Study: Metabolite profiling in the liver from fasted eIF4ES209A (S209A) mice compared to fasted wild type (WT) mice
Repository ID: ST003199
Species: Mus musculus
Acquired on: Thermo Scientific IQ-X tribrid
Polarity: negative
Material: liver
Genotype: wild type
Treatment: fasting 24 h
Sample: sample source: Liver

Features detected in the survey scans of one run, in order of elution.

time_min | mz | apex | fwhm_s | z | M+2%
6.81 | 93.001 | 9.8e4 | 17 | - | -
6.81 | 152.535 | 7.4e4 | 8 | - | -
6.81 | 91.030 | 6.0e4 | 6 | - | -
6.81 | 822.134 | 5.6e4 | 8 | 1 | -
6.81 | 410.564 | 4.5e4 | 9 | 2 | -
6.81 | 215.056 | 3.7e4 | 15 | - | -
6.81 | 369.085 | 3.6e4 | 11 | - | -
6.81 | 96.009 | 3.5e4 | 18 | - | -
6.81 | 178.072 | 3.5e4 | 14 | - | -
6.81 | 290.088 | 2.8e4 | 8 | - | -
6.81 | 154.062 | 1.7e4 | 17 | - | -
6.83 | 140.072 | 5.3e4 | 14 | - | -
6.83 | 254.015 | 4.9e4 | 12 | 1 | -
6.83 | 244.167 | 3.9e4 | 9 | - | -
6.83 | 236.005 | 1.6e4 | 12 | - | -
6.83 | 218.078 | 1.5e4 | 11 | - | -
6.83 | 202.109 | 1.5e4 | 6 | - | -
6.83 | 202.083 | 1.4e4 | 8 | - | -
6.83 | 204.034 | 1.4e4 | 9 | - | -
6.83 | 170.046 | 1.4e4 | 8 | - | -
6.83 | 696.144 | 1.3e4 | 8 | - | -
6.83 | 208.986 | 1.2e4 | 18 | - | -
6.86 | 115.004 | 1.7e5 | 6 | - | -
6.86 | 226.996 | 7.1e4 | 17 | 1 | 37
6.86 | 184.061 | 2.7e4 | 15 | - | -
6.86 | 115.051 | 2.4e4 | 8 | - | -
6.86 | 146.046 | 2.3e4 | 9 | - | -
6.86 | 159.542 | 2.3e4 | 8 | - | -
6.86 | 341.073 | 2.1e4 | 8 | 1 | -
6.88 | 125.900 | 1.3e5 | 15 | - | -
6.88 | 259.105 | 3.4e4 | 9 | - | -
6.88 | 209.030 | 2.6e4 | 17 | - | -
6.88 | 584.044 | 2.6e4 | 9 | - | -
6.88 | 233.030 | 2.2e4 | 18 | - | -
6.88 | 189.040 | 1.7e4 | 17 | - | -
6.88 | 170.997 | 1.5e4 | 15 | - | -
6.88 | 206.031 | 1.4e4 | 17 | - | -
6.91 | 175.032 | 1.5e5 | 12 | - | -
6.91 | 111.009 | 1.3e5 | 24 | - | -
6.91 | 189.004 | 1.2e5 | 9 | - | -
6.91 | 216.088 | 1.1e5 | 6 | 1 | -
6.91 | 367.052 | 7.0e4 | 13 | 1 | -
6.91 | 175.036 | 5.7e4 | 13 | - | -
6.91 | 215.033 | 5.1e4 | 11 | - | -
6.91 | 379.069 | 2.7e4 | 8 | - | -
6.91 | 272.045 | 2.6e4 | 8 | - | -
6.91 | 321.049 | 2.2e4 | 8 | - | -
6.91 | 115.007 | 2.1e4 | 9 | - | -
6.91 | 217.030 | 1.7e4 | 8 | - | -
6.91 | 132.067 | 1.5e4 | 12 | - | -
6.91 | 363.074 | 1.3e4 | 6 | - | -
6.93 | 351.057 | 1.1e5 | 10 | 1 | -
6.93 | 117.019 | 7.7e4 | 18 | - | -
6.93 | 161.009 | 6.0e4 | 13 | - | -
6.93 | 365.036 | 4.2e4 | 10 | 1 | -
6.93 | 295.097 | 3.5e4 | 8 | - | -
6.93 | 360.087 | 3.3e4 | 9 | - | -
6.93 | 359.043 | 2.9e4 | 10 | - | -
6.93 | 134.865 | 2.1e4 | 18 | - | -
6.93 | 142.999 | 2.0e4 | 22 | - | -
6.93 | 127.004 | 1.9e4 | 9 | - | -
6.93 | 720.144 | 1.6e4 | 10 | - | -
6.93 | 559.146 | 1.6e4 | 7 | - | -
6.93 | 180.059 | 1.2e4 | 9 | - | -
6.96 | 335.095 | 5.7e4 | 25 | 1 | 13
6.96 | 91.030 | 2.6e4 | 12 | - | -
6.96 | 174.415 | 1.6e4 | 12 | - | -
6.96 | 175.637 | 1.5e4 | 10 | - | -
6.98 | 126.012 | 1.5e5 | 4 | - | -
6.98 | 327.087 | 4.6e4 | 9 | - | -
6.98 | 549.061 | 3.5e4 | 10 | 1 | -
6.98 | 216.015 | 2.5e4 | 18 | - | -
6.98 | 190.036 | 2.0e4 | 21 | - | -
6.98 | 286.978 | 2.0e4 | 9 | - | -
6.98 | 633.144 | 1.3e4 | 10 | - | -
7.01 | 282.065 | 3.9e4 | 16 | - | -
7.01 | 124.020 | 3.3e4 | 12 | - | -
7.01 | 339.057 | 2.0e4 | 12 | - | -
7.01 | 585.124 | 1.8e4 | 9 | - | -
7.01 | 298.024 | 1.6e4 | 13 | - | -
7.01 | 799.090 | 1.5e4 | 9 | - | -
7.03 | 316.035 | 5.3e4 | 12 | - | -
7.03 | 123.998 | 5.1e4 | 13 | - | -
7.03 | 407.080 | 3.9e4 | 13 | 1 | -
7.03 | 252.021 | 2.1e4 | 13 | - | -
7.06 | 249.016 | 9.5e4 | 9 | - | -
7.06 | 697.095 | 8.9e4 | 10 | 1 | 8
7.06 | 130.931 | 8.6e4 | 25 | - | -
7.06 | 437.026 | 7.1e4 | 9 | 1 | -
7.06 | 123.644 | 3.6e4 | 12 | - | -
7.06 | 124.373 | 3.5e4 | 12 | - | -
7.06 | 249.007 | 3.1e4 | 10 | - | -
7.06 | 973.117 | 2.2e4 | 9 | 1 | -
7.06 | 231.099 | 2.0e4 | 13 | - | -
7.08 | 114.936 | 9.6e4 | 19 | - | -
7.08 | 106.981 | 7.9e4 | 13 | - | -
7.08 | 74.025 | 7.5e4 | 10 | - | -
7.08 | 81.953 | 5.5e4 | 10 | - | -
7.08 | 116.935 | 4.6e4 | 30 | - | -
7.08 | 374.037 | 3.9e4 | 12 | - | -
